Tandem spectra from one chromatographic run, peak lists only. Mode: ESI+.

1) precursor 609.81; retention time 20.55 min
m/z 261.11 (8),
m/z 291.79 (7),
m/z 298.26 (6),
m/z 307.67 (12),
m/z 323.88 (5),
m/z 325.52 (10),
m/z 354.84 (100),
m/z 370.77 (8),
m/z 488.66 (12),
m/z 557.23 (7)

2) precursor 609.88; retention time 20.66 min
m/z 238.35 (5),
m/z 261.41 (8),
m/z 269.09 (10),
m/z 284.66 (19),
m/z 291.81 (11),
m/z 297.89 (4),
m/z 307.68 (30),
m/z 325.23 (6),
m/z 354.79 (100),
m/z 370.83 (7)

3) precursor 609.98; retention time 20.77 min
m/z 238.53 (6),
m/z 268.92 (4),
m/z 284.54 (12),
m/z 291.70 (6),
m/z 307.55 (15),
m/z 321.56 (6),
m/z 354.86 (100),
m/z 370.84 (4),
m/z 414.80 (6),
m/z 488.79 (5)

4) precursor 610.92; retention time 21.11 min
m/z 269.72 (10),
m/z 271.83 (11),
m/z 285.75 (22),
m/z 307.83 (34),
m/z 308.77 (21),
m/z 321.44 (12),
m/z 325.32 (14),
m/z 326.91 (12),
m/z 354.66 (81),
m/z 355.79 (100)

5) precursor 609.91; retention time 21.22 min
m/z 268.69 (3),
m/z 284.65 (19),
m/z 291.76 (3),
m/z 307.63 (17),
m/z 309.37 (5),
m/z 321.71 (5),
m/z 325.37 (5),
m/z 354.81 (100),
m/z 370.73 (6),
m/z 372.45 (10)

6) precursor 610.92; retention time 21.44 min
m/z 238.68 (6),
m/z 261.30 (7),
m/z 284.40 (17),
m/z 285.53 (17),
m/z 307.66 (7),
m/z 308.51 (17),
m/z 326.12 (17),
m/z 354.80 (77),
m/z 355.82 (100),
m/z 372.13 (8)

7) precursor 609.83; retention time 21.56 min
m/z 238.55 (16),
m/z 261.66 (5),
m/z 284.42 (20),
m/z 298.34 (11),
m/z 307.65 (42),
m/z 325.05 (8),
m/z 354.77 (100),
m/z 394.74 (8),
m/z 414.77 (6),
m/z 488.82 (8)

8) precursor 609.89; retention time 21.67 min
m/z 238.62 (9),
m/z 261.30 (7),
m/z 284.68 (10),
m/z 298.57 (17),
m/z 307.63 (11),
m/z 321.61 (7),
m/z 354.81 (100),
m/z 370.46 (8),
m/z 372.38 (7),
m/z 414.80 (5)

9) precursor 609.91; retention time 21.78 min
m/z 247.55 (5),
m/z 284.60 (16),
m/z 302.48 (6),
m/z 307.68 (33),
m/z 321.93 (5),
m/z 325.04 (9),
m/z 354.77 (100),
m/z 394.95 (5),
m/z 414.24 (5),
m/z 488.98 (6)

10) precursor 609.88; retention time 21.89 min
m/z 261.11 (7),
m/z 268.87 (9),
m/z 284.72 (19),
m/z 291.83 (6),
m/z 307.66 (29),
m/z 321.45 (5),
m/z 354.77 (100),
m/z 370.84 (6),
m/z 414.63 (5),
m/z 576.82 (5)

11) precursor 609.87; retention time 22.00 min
m/z 284.92 (11),
m/z 297.69 (6),
m/z 298.46 (8),
m/z 307.56 (45),
m/z 321.72 (5),
m/z 354.83 (100),
m/z 372.58 (12),
m/z 414.83 (9),
m/z 441.48 (6),
m/z 576.77 (4)

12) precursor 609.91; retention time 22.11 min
m/z 238.21 (5),
m/z 268.85 (7),
m/z 284.54 (18),
m/z 291.62 (7),
m/z 298.52 (6),
m/z 307.74 (12),
m/z 321.65 (5),
m/z 354.80 (100),
m/z 370.80 (4),
m/z 372.53 (5)

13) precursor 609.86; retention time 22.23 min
m/z 238.55 (5),
m/z 284.49 (6),
m/z 291.69 (5),
m/z 298.71 (7),
m/z 307.72 (12),
m/z 321.36 (4),
m/z 325.03 (5),
m/z 354.85 (100),
m/z 370.84 (10),
m/z 414.88 (5)

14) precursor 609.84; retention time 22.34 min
m/z 238.79 (4),
m/z 266.96 (3),
m/z 284.47 (13),
m/z 298.66 (6),
m/z 307.76 (15),
m/z 321.45 (11),
m/z 325.08 (9),
m/z 354.74 (100),
m/z 370.55 (6),
m/z 488.95 (8)

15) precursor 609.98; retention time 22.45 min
m/z 241.04 (5),
m/z 284.59 (26),
m/z 298.65 (14),
m/z 307.51 (24),
m/z 321.58 (9),
m/z 325.29 (6),
m/z 354.81 (100),
m/z 370.61 (5),
m/z 372.23 (7),
m/z 414.76 (5)

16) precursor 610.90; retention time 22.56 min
m/z 284.57 (12),
m/z 285.61 (7),
m/z 307.12 (11),
m/z 309.29 (7),
m/z 324.57 (5),
m/z 328.11 (6),
m/z 354.80 (51),
m/z 355.80 (100),
m/z 484.56 (6),
m/z 489.61 (6)

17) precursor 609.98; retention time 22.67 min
m/z 238.63 (11),
m/z 268.93 (10),
m/z 284.62 (11),
m/z 291.73 (4),
m/z 307.63 (19),
m/z 321.49 (15),
m/z 354.86 (100),
m/z 370.62 (13),
m/z 414.41 (5),
m/z 488.80 (4)

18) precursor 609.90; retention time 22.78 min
m/z 238.35 (3),
m/z 268.80 (6),
m/z 284.71 (9),
m/z 291.98 (5),
m/z 305.69 (4),
m/z 307.56 (20),
m/z 354.79 (100),
m/z 372.49 (4),
m/z 414.51 (11),
m/z 576.62 (5)

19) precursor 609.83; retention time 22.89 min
m/z 238.58 (11),
m/z 261.14 (4),
m/z 268.76 (6),
m/z 284.66 (9),
m/z 307.82 (10),
m/z 308.71 (4),
m/z 321.65 (15),
m/z 354.84 (100),
m/z 370.69 (10),
m/z 440.64 (3)

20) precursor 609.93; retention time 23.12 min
m/z 238.60 (16),
m/z 268.98 (6),
m/z 284.72 (16),
m/z 298.34 (6),
m/z 307.74 (14),
m/z 325.26 (15),
m/z 354.87 (100),
m/z 358.10 (8),
m/z 370.72 (8),
m/z 518.37 (6)

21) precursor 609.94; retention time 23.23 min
m/z 238.48 (16),
m/z 280.85 (4),
m/z 284.65 (9),
m/z 298.75 (4),
m/z 307.62 (12),
m/z 324.99 (6),
m/z 354.74 (100),
m/z 370.79 (4),
m/z 372.45 (6),
m/z 441.35 (8)

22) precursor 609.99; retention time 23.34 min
m/z 243.58 (8),
m/z 284.68 (24),
m/z 298.57 (10),
m/z 307.75 (29),
m/z 321.37 (8),
m/z 325.23 (6),
m/z 353.81 (14),
m/z 354.76 (100),
m/z 414.97 (6),
m/z 488.74 (11)

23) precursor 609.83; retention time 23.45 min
m/z 238.62 (11),
m/z 284.74 (12),
m/z 291.87 (7),
m/z 298.43 (6),
m/z 307.73 (28),
m/z 321.70 (8),
m/z 354.77 (100),
m/z 371.95 (9),
m/z 400.78 (4),
m/z 414.62 (11)

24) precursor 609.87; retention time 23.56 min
m/z 238.54 (6),
m/z 284.60 (16),
m/z 298.50 (6),
m/z 307.66 (12),
m/z 309.00 (5),
m/z 309.60 (5),
m/z 321.22 (10),
m/z 324.69 (6),
m/z 354.80 (100),
m/z 372.54 (4)

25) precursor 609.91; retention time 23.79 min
m/z 238.65 (8),
m/z 284.60 (20),
m/z 298.52 (8),
m/z 307.64 (29),
m/z 321.39 (4),
m/z 325.32 (4),
m/z 354.82 (100),
m/z 370.63 (4),
m/z 414.94 (8),
m/z 441.48 (6)

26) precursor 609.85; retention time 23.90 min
m/z 238.44 (5),
m/z 261.73 (6),
m/z 266.98 (8),
m/z 284.66 (12),
m/z 304.59 (7),
m/z 307.59 (18),
m/z 325.11 (6),
m/z 354.81 (100),
m/z 370.59 (10),
m/z 488.66 (6)

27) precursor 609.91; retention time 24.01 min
m/z 261.37 (6),
m/z 284.50 (15),
m/z 291.85 (11),
m/z 298.49 (6),
m/z 307.69 (14),
m/z 321.50 (10),
m/z 324.26 (7),
m/z 339.44 (5),
m/z 354.82 (100),
m/z 370.75 (7)

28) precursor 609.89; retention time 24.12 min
m/z 238.74 (4),
m/z 268.67 (3),
m/z 284.45 (6),
m/z 298.53 (12),
m/z 307.74 (22),
m/z 321.02 (3),
m/z 325.19 (13),
m/z 354.80 (100),
m/z 370.82 (4),
m/z 441.45 (5)

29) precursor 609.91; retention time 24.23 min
m/z 238.46 (4),
m/z 284.70 (10),
m/z 291.76 (7),
m/z 298.56 (5),
m/z 307.14 (6),
m/z 307.74 (11),
m/z 309.29 (11),
m/z 354.81 (100),
m/z 370.86 (10),
m/z 414.66 (8)

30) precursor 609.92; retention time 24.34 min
m/z 238.18 (6),
m/z 261.35 (7),
m/z 268.81 (4),
m/z 284.63 (12),
m/z 291.67 (4),
m/z 302.52 (4),
m/z 307.66 (24),
m/z 324.87 (5),
m/z 354.79 (100),
m/z 370.65 (8)

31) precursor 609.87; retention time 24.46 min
m/z 284.44 (29),
m/z 298.65 (14),
m/z 305.57 (5),
m/z 307.66 (20),
m/z 321.30 (12),
m/z 354.22 (12),
m/z 354.83 (100),
m/z 370.73 (5),
m/z 414.54 (5),
m/z 576.60 (5)

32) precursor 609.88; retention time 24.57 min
m/z 284.65 (13),
m/z 294.69 (4),
m/z 298.55 (6),
m/z 307.77 (21),
m/z 321.52 (14),
m/z 354.78 (100),
m/z 370.67 (5),
m/z 418.31 (5),
m/z 441.63 (6),
m/z 488.89 (6)

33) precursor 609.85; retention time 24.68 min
m/z 238.53 (7),
m/z 266.66 (9),
m/z 268.82 (5),
m/z 284.66 (23),
m/z 298.55 (14),
m/z 307.66 (20),
m/z 321.36 (10),
m/z 354.86 (100),
m/z 372.51 (5),
m/z 488.46 (4)

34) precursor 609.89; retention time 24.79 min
m/z 261.36 (4),
m/z 268.94 (8),
m/z 284.70 (11),
m/z 307.55 (22),
m/z 321.33 (27),
m/z 325.03 (7),
m/z 354.87 (100),
m/z 370.75 (7),
m/z 444.68 (5),
m/z 576.72 (6)

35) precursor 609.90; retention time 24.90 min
m/z 238.51 (6),
m/z 284.53 (13),
m/z 291.63 (4),
m/z 298.66 (5),
m/z 307.69 (16),
m/z 321.65 (6),
m/z 324.73 (4),
m/z 354.85 (100),
m/z 488.72 (6),
m/z 609.58 (7)

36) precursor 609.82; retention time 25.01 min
m/z 238.67 (8),
m/z 265.07 (8),
m/z 268.80 (5),
m/z 298.29 (7),
m/z 307.63 (14),
m/z 320.90 (8),
m/z 354.79 (100),
m/z 372.27 (4),
m/z 414.84 (14),
m/z 576.93 (5)

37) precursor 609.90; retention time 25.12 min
m/z 238.43 (9),
m/z 284.51 (11),
m/z 298.34 (10),
m/z 307.75 (15),
m/z 309.20 (8),
m/z 321.61 (15),
m/z 325.18 (10),
m/z 354.77 (100),
m/z 370.45 (6),
m/z 394.97 (5)

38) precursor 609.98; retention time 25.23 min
m/z 261.35 (4),
m/z 268.87 (11),
m/z 282.59 (5),
m/z 284.60 (11),
m/z 291.82 (6),
m/z 305.77 (5),
m/z 307.71 (33),
m/z 321.14 (5),
m/z 354.85 (100),
m/z 370.71 (6)

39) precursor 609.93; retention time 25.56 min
m/z 238.20 (5),
m/z 261.06 (5),
m/z 268.85 (6),
m/z 284.66 (14),
m/z 307.72 (39),
m/z 321.54 (8),
m/z 325.22 (5),
m/z 354.87 (100),
m/z 370.88 (12),
m/z 372.38 (4)

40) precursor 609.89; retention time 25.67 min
m/z 243.90 (7),
m/z 284.73 (25),
m/z 296.59 (5),
m/z 307.52 (31),
m/z 308.88 (3),
m/z 321.47 (3),
m/z 354.78 (100),
m/z 370.59 (13),
m/z 488.59 (5),
m/z 610.27 (4)

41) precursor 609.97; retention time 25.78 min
m/z 238.56 (12),
m/z 284.66 (15),
m/z 298.09 (6),
m/z 307.70 (21),
m/z 324.83 (5),
m/z 325.46 (5),
m/z 354.76 (100),
m/z 370.56 (6),
m/z 372.65 (4),
m/z 393.83 (5)

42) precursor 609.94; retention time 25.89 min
m/z 261.58 (7),
m/z 268.90 (10),
m/z 284.59 (22),
m/z 298.62 (9),
m/z 307.66 (26),
m/z 321.88 (5),
m/z 324.75 (15),
m/z 354.78 (100),
m/z 372.51 (10),
m/z 478.90 (7)

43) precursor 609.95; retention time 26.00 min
m/z 238.56 (10),
m/z 240.92 (3),
m/z 268.83 (6),
m/z 284.63 (9),
m/z 298.22 (4),
m/z 307.52 (13),
m/z 354.75 (100),
m/z 395.59 (5),
m/z 414.79 (7),
m/z 576.75 (6)

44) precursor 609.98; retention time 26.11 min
m/z 261.59 (3),
m/z 284.67 (12),
m/z 289.71 (4),
m/z 307.60 (25),
m/z 309.23 (9),
m/z 321.31 (7),
m/z 325.22 (6),
m/z 354.78 (100),
m/z 370.87 (3),
m/z 576.64 (3)

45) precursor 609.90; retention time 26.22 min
m/z 261.11 (6),
m/z 268.92 (4),
m/z 284.64 (4),
m/z 298.27 (5),
m/z 307.62 (32),
m/z 321.42 (4),
m/z 354.75 (100),
m/z 370.70 (11),
m/z 488.64 (10),
m/z 576.35 (3)

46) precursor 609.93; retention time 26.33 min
m/z 238.54 (7),
m/z 284.61 (17),
m/z 298.41 (10),
m/z 307.70 (32),
m/z 321.52 (9),
m/z 325.25 (7),
m/z 354.74 (100),
m/z 370.78 (10),
m/z 400.93 (6),
m/z 414.64 (6)

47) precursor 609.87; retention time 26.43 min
m/z 238.67 (8),
m/z 260.36 (9),
m/z 266.63 (12),
m/z 282.60 (4),
m/z 307.63 (14),
m/z 320.86 (8),
m/z 325.46 (3),
m/z 354.81 (100),
m/z 392.40 (5),
m/z 418.83 (8)

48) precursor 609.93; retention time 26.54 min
m/z 238.52 (8),
m/z 260.97 (3),
m/z 266.89 (2),
m/z 268.95 (6),
m/z 284.60 (10),
m/z 291.91 (6),
m/z 298.47 (9),
m/z 307.63 (34),
m/z 354.82 (100),
m/z 414.88 (5)

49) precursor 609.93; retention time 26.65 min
m/z 238.36 (8),
m/z 261.38 (5),
m/z 282.48 (5),
m/z 284.53 (9),
m/z 298.56 (9),
m/z 305.63 (5),
m/z 307.60 (18),
m/z 321.51 (19),
m/z 325.29 (9),
m/z 354.83 (100)

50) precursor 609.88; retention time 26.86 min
m/z 238.54 (9),
m/z 261.54 (6),
m/z 284.35 (10),
m/z 291.80 (11),
m/z 307.57 (12),
m/z 309.39 (12),
m/z 325.36 (7),
m/z 354.80 (100),
m/z 414.79 (11),
m/z 488.40 (6)

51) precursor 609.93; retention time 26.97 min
m/z 261.45 (5),
m/z 284.59 (13),
m/z 291.84 (7),
m/z 298.63 (10),
m/z 307.72 (20),
m/z 321.49 (8),
m/z 324.14 (7),
m/z 325.13 (4),
m/z 354.80 (100),
m/z 488.81 (4)

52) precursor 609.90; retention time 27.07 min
m/z 238.30 (5),
m/z 268.83 (5),
m/z 284.71 (10),
m/z 298.43 (13),
m/z 307.60 (18),
m/z 309.32 (4),
m/z 325.22 (4),
m/z 354.77 (100),
m/z 370.83 (3),
m/z 395.06 (5)

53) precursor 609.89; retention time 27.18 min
m/z 238.38 (6),
m/z 284.64 (9),
m/z 291.74 (3),
m/z 298.36 (14),
m/z 307.71 (25),
m/z 321.58 (9),
m/z 354.80 (100),
m/z 372.58 (4),
m/z 414.81 (4),
m/z 488.79 (7)

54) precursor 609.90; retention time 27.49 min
m/z 261.54 (5),
m/z 263.31 (7),
m/z 284.58 (11),
m/z 305.44 (4),
m/z 307.64 (16),
m/z 321.27 (8),
m/z 325.18 (8),
m/z 354.79 (100),
m/z 371.82 (5),
m/z 414.68 (5)

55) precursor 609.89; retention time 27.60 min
m/z 268.80 (2),
m/z 284.66 (17),
m/z 291.66 (5),
m/z 304.60 (3),
m/z 307.60 (27),
m/z 321.52 (10),
m/z 354.24 (4),
m/z 354.84 (100),
m/z 372.52 (4),
m/z 489.07 (3)

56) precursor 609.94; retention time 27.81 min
m/z 238.50 (11),
m/z 268.86 (6),
m/z 298.55 (6),
m/z 307.73 (29),
m/z 308.98 (6),
m/z 321.52 (11),
m/z 324.36 (4),
m/z 354.80 (100),
m/z 372.62 (4),
m/z 395.26 (3)

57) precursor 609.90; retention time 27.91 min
m/z 224.41 (2),
m/z 284.41 (5),
m/z 291.97 (3),
m/z 298.53 (10),
m/z 307.68 (27),
m/z 321.36 (10),
m/z 325.68 (5),
m/z 354.76 (100),
m/z 395.16 (4),
m/z 414.79 (5)

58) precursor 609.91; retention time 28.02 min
m/z 266.91 (3),
m/z 284.57 (19),
m/z 302.32 (6),
m/z 306.55 (6),
m/z 307.70 (33),
m/z 309.35 (6),
m/z 321.50 (4),
m/z 325.30 (5),
m/z 354.81 (100),
m/z 414.81 (5)

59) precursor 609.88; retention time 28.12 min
m/z 237.96 (5),
m/z 268.82 (6),
m/z 284.51 (13),
m/z 291.44 (3),
m/z 307.66 (26),
m/z 322.31 (4),
m/z 325.43 (8),
m/z 354.79 (100),
m/z 372.57 (9),
m/z 488.68 (4)

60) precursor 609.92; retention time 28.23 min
m/z 268.98 (4),
m/z 284.63 (10),
m/z 289.97 (4),
m/z 298.31 (4),
m/z 307.62 (25),
m/z 321.48 (8),
m/z 354.82 (100),
m/z 370.75 (5),
m/z 372.27 (5),
m/z 414.72 (5)

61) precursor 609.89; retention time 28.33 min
m/z 238.67 (5),
m/z 261.38 (5),
m/z 284.72 (9),
m/z 292.96 (5),
m/z 298.64 (3),
m/z 307.67 (29),
m/z 321.24 (11),
m/z 322.15 (3),
m/z 354.80 (100),
m/z 372.59 (3)

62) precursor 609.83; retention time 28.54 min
m/z 238.76 (9),
m/z 284.58 (15),
m/z 291.80 (8),
m/z 294.74 (4),
m/z 298.74 (7),
m/z 307.61 (24),
m/z 320.88 (4),
m/z 321.82 (4),
m/z 354.78 (100),
m/z 414.71 (13)

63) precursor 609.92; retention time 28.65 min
m/z 238.62 (8),
m/z 284.72 (12),
m/z 291.81 (4),
m/z 298.56 (6),
m/z 307.65 (23),
m/z 321.12 (8),
m/z 354.77 (100),
m/z 370.77 (5),
m/z 414.77 (4),
m/z 488.67 (3)

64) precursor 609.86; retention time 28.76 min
m/z 238.34 (6),
m/z 261.27 (6),
m/z 284.70 (11),
m/z 298.46 (7),
m/z 307.67 (31),
m/z 308.94 (8),
m/z 309.70 (10),
m/z 321.77 (12),
m/z 354.80 (100),
m/z 609.47 (7)

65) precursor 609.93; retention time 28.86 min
m/z 261.53 (4),
m/z 284.60 (12),
m/z 298.44 (6),
m/z 307.71 (37),
m/z 321.65 (4),
m/z 325.31 (5),
m/z 354.80 (100),
m/z 414.81 (4),
m/z 488.78 (6),
m/z 576.71 (4)

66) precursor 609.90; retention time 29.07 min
m/z 238.36 (11),
m/z 268.59 (6),
m/z 284.58 (13),
m/z 298.56 (11),
m/z 307.62 (33),
m/z 321.38 (10),
m/z 325.41 (6),
m/z 354.76 (100),
m/z 370.73 (7),
m/z 488.89 (12)

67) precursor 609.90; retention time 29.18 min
m/z 238.59 (11),
m/z 245.76 (7),
m/z 247.73 (7),
m/z 269.13 (7),
m/z 284.55 (11),
m/z 307.73 (39),
m/z 321.44 (16),
m/z 338.42 (7),
m/z 354.81 (100),
m/z 541.65 (7)

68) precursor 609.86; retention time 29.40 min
m/z 238.49 (14),
m/z 268.79 (7),
m/z 284.50 (3),
m/z 291.51 (4),
m/z 298.57 (6),
m/z 307.66 (21),
m/z 321.52 (10),
m/z 324.87 (7),
m/z 354.80 (100),
m/z 367.55 (5)

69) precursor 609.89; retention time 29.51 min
m/z 284.67 (11),
m/z 291.90 (4),
m/z 307.61 (17),
m/z 321.04 (5),
m/z 321.66 (6),
m/z 354.83 (100),
m/z 395.38 (3),
m/z 440.69 (4),
m/z 488.62 (7),
m/z 558.82 (4)

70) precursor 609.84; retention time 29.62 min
m/z 261.80 (4),
m/z 266.81 (9),
m/z 284.57 (6),
m/z 291.91 (8),
m/z 307.71 (42),
m/z 321.23 (4),
m/z 354.82 (100),
m/z 531.21 (5),
m/z 591.19 (8),
m/z 592.05 (13)

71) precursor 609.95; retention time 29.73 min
m/z 261.38 (4),
m/z 268.82 (6),
m/z 284.68 (5),
m/z 298.65 (8),
m/z 307.69 (27),
m/z 321.43 (18),
m/z 354.78 (100),
m/z 370.74 (5),
m/z 372.04 (3),
m/z 610.34 (15)

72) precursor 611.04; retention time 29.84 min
m/z 268.90 (7),
m/z 284.85 (15),
m/z 307.69 (32),
m/z 308.69 (22),
m/z 321.37 (6),
m/z 322.31 (10),
m/z 325.28 (7),
m/z 354.77 (81),
m/z 355.83 (100),
m/z 442.49 (7)

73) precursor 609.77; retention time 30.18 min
m/z 291.91 (6),
m/z 298.70 (8),
m/z 307.59 (15),
m/z 321.54 (13),
m/z 325.19 (5),
m/z 354.80 (100),
m/z 357.61 (3),
m/z 395.52 (7),
m/z 505.56 (4),
m/z 519.11 (4)

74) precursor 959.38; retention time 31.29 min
m/z 576.99 (4),
m/z 648.96 (34),
m/z 679.84 (3),
m/z 681.02 (28),
m/z 899.18 (4),
m/z 926.41 (2),
m/z 927.19 (100),
m/z 928.25 (4),
m/z 941.38 (2),
m/z 959.46 (14)

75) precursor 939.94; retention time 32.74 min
m/z 602.25 (22),
m/z 628.07 (14),
m/z 629.13 (16),
m/z 643.09 (10),
m/z 660.04 (13),
m/z 661.05 (100),
m/z 662.08 (26),
m/z 880.20 (28),
m/z 881.18 (13),
m/z 938.35 (12)

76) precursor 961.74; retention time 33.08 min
m/z 649.84 (18),
m/z 651.07 (40),
m/z 682.27 (50),
m/z 683.11 (19),
m/z 683.95 (24),
m/z 916.94 (24),
m/z 928.16 (80),
m/z 929.12 (35),
m/z 959.68 (60),
m/z 961.52 (100)

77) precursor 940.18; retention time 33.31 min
m/z 601.06 (23),
m/z 602.17 (26),
m/z 627.90 (20),
m/z 628.99 (51),
m/z 629.97 (23),
m/z 660.23 (37),
m/z 661.06 (88),
m/z 661.96 (38),
m/z 880.25 (100),
m/z 881.20 (36)

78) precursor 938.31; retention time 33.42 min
m/z 554.90 (10),
m/z 592.75 (9),
m/z 594.84 (4),
m/z 595.62 (11),
m/z 601.13 (75),
m/z 627.92 (53),
m/z 659.16 (22),
m/z 659.89 (60),
m/z 858.54 (3),
m/z 879.18 (100)

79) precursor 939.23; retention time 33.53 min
m/z 555.03 (14),
m/z 601.16 (71),
m/z 602.19 (30),
m/z 627.90 (52),
m/z 628.99 (17),
m/z 659.98 (81),
m/z 661.02 (42),
m/z 879.13 (100),
m/z 880.17 (58),
m/z 939.46 (15)

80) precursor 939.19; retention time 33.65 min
m/z 555.05 (10),
m/z 594.97 (9),
m/z 601.12 (46),
m/z 602.15 (28),
m/z 627.94 (61),
m/z 628.99 (14),
m/z 659.95 (83),
m/z 660.96 (29),
m/z 879.22 (100),
m/z 880.24 (41)

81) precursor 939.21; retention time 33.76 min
m/z 555.01 (13),
m/z 601.16 (61),
m/z 602.19 (30),
m/z 627.96 (58),
m/z 628.97 (18),
m/z 659.96 (87),
m/z 661.01 (36),
m/z 879.23 (100),
m/z 880.25 (44),
m/z 939.40 (11)

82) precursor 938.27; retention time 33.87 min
m/z 555.06 (8),
m/z 594.67 (14),
m/z 595.45 (3),
m/z 601.13 (86),
m/z 626.95 (5),
m/z 627.97 (45),
m/z 659.10 (7),
m/z 659.96 (59),
m/z 879.17 (100),
m/z 938.15 (8)

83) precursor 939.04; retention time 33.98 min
m/z 555.05 (16),
m/z 595.22 (14),
m/z 601.16 (71),
m/z 602.11 (25),
m/z 627.93 (50),
m/z 629.06 (14),
m/z 659.98 (80),
m/z 660.99 (24),
m/z 879.24 (100),
m/z 880.23 (33)

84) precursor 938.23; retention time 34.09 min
m/z 555.04 (9),
m/z 594.08 (3),
m/z 594.76 (8),
m/z 595.48 (7),
m/z 601.16 (97),
m/z 608.14 (3),
m/z 627.90 (40),
m/z 659.20 (6),
m/z 659.95 (82),
m/z 879.18 (100)

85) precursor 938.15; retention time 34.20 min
m/z 555.04 (9),
m/z 593.68 (4),
m/z 595.02 (6),
m/z 595.70 (3),
m/z 601.15 (74),
m/z 627.25 (3),
m/z 627.96 (36),
m/z 659.24 (5),
m/z 659.95 (70),
m/z 879.18 (100)

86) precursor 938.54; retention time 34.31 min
m/z 555.04 (9),
m/z 592.62 (3),
m/z 594.19 (4),
m/z 595.10 (12),
m/z 601.18 (85),
m/z 627.90 (37),
m/z 659.94 (88),
m/z 879.20 (100),
m/z 880.03 (3),
m/z 905.06 (3)

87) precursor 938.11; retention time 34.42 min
m/z 555.20 (7),
m/z 593.54 (4),
m/z 594.65 (11),
m/z 595.32 (5),
m/z 601.11 (97),
m/z 627.96 (37),
m/z 659.11 (8),
m/z 659.94 (84),
m/z 879.19 (100),
m/z 937.82 (3)

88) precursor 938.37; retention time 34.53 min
m/z 555.14 (6),
m/z 592.85 (3),
m/z 594.79 (4),
m/z 595.54 (3),
m/z 601.16 (87),
m/z 621.87 (3),
m/z 627.95 (44),
m/z 659.10 (3),
m/z 659.92 (84),
m/z 879.15 (100)

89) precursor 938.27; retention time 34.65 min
m/z 525.24 (2),
m/z 555.09 (10),
m/z 592.97 (3),
m/z 595.02 (8),
m/z 600.52 (4),
m/z 601.15 (100),
m/z 627.92 (38),
m/z 659.12 (5),
m/z 659.97 (83),
m/z 879.19 (93)

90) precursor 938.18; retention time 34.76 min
m/z 555.03 (5),
m/z 593.50 (3),
m/z 594.66 (6),
m/z 595.54 (3),
m/z 601.17 (100),
m/z 627.83 (39),
m/z 658.63 (2),
m/z 659.99 (90),
m/z 879.20 (93)

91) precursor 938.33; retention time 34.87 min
m/z 555.00 (4),
m/z 594.24 (3),
m/z 595.18 (6),
m/z 601.12 (100),
m/z 627.94 (39),
m/z 659.94 (86),
m/z 879.18 (94)

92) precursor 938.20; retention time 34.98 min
m/z 525.33 (3),
m/z 552.11 (2),
m/z 555.10 (9),
m/z 595.04 (13),
m/z 601.19 (100),
m/z 627.93 (29),
m/z 659.33 (11),
m/z 660.04 (88),
m/z 879.19 (89),
m/z 905.47 (2)

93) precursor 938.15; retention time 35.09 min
m/z 555.06 (10),
m/z 593.84 (2),
m/z 595.20 (8),
m/z 601.13 (100),
m/z 607.69 (2),
m/z 627.91 (31),
m/z 659.39 (10),
m/z 660.02 (90),
m/z 879.19 (77),
m/z 938.41 (2)

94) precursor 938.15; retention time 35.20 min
m/z 525.31 (2),
m/z 555.15 (5),
m/z 594.46 (5),
m/z 595.29 (4),
m/z 601.14 (94),
m/z 618.86 (2),
m/z 627.93 (24),
m/z 659.23 (8),
m/z 659.98 (79),
m/z 879.17 (100)

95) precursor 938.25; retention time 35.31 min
m/z 555.06 (4),
m/z 594.52 (6),
m/z 595.17 (3),
m/z 601.17 (100),
m/z 627.90 (33),
m/z 659.21 (8),
m/z 659.98 (80),
m/z 879.17 (71),
m/z 900.55 (3)

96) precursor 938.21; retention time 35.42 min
m/z 555.05 (5),
m/z 594.04 (2),
m/z 594.97 (10),
m/z 601.13 (100),
m/z 608.20 (3),
m/z 627.96 (28),
m/z 658.93 (4),
m/z 659.95 (88),
m/z 879.17 (78)

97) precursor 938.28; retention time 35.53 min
m/z 555.07 (6),
m/z 595.06 (7),
m/z 601.16 (100),
m/z 627.82 (37),
m/z 659.10 (2),
m/z 659.93 (96),
m/z 879.20 (81)

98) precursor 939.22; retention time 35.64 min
m/z 555.02 (5),
m/z 595.40 (7),
m/z 601.19 (61),
m/z 602.20 (23),
m/z 627.93 (22),
m/z 628.97 (10),
m/z 659.99 (100),
m/z 661.01 (33),
m/z 879.18 (58),
m/z 880.17 (31)

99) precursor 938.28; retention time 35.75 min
m/z 555.03 (3),
m/z 595.05 (7),
m/z 601.13 (80),
m/z 627.91 (28),
m/z 658.93 (2),
m/z 659.96 (100),
m/z 878.46 (2),
m/z 879.17 (71),
m/z 938.45 (2)

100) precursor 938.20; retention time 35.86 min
m/z 555.04 (4),
m/z 594.66 (6),
m/z 595.35 (3),
m/z 601.11 (88),
m/z 627.31 (4),
m/z 627.95 (22),
m/z 659.22 (2),
m/z 659.96 (100),
m/z 878.59 (6),
m/z 879.21 (63)

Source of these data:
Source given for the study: six distinct collections of cyanobacteria
Instrument: LCQ Classic
Preparation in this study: Cyanobacterial extracts fractionated into nine fractions by polarity; LC-MS/MS on an LCQ Classic.
Fraction: B
Project: Molecular networking as a dereplication strategy-Figure 3
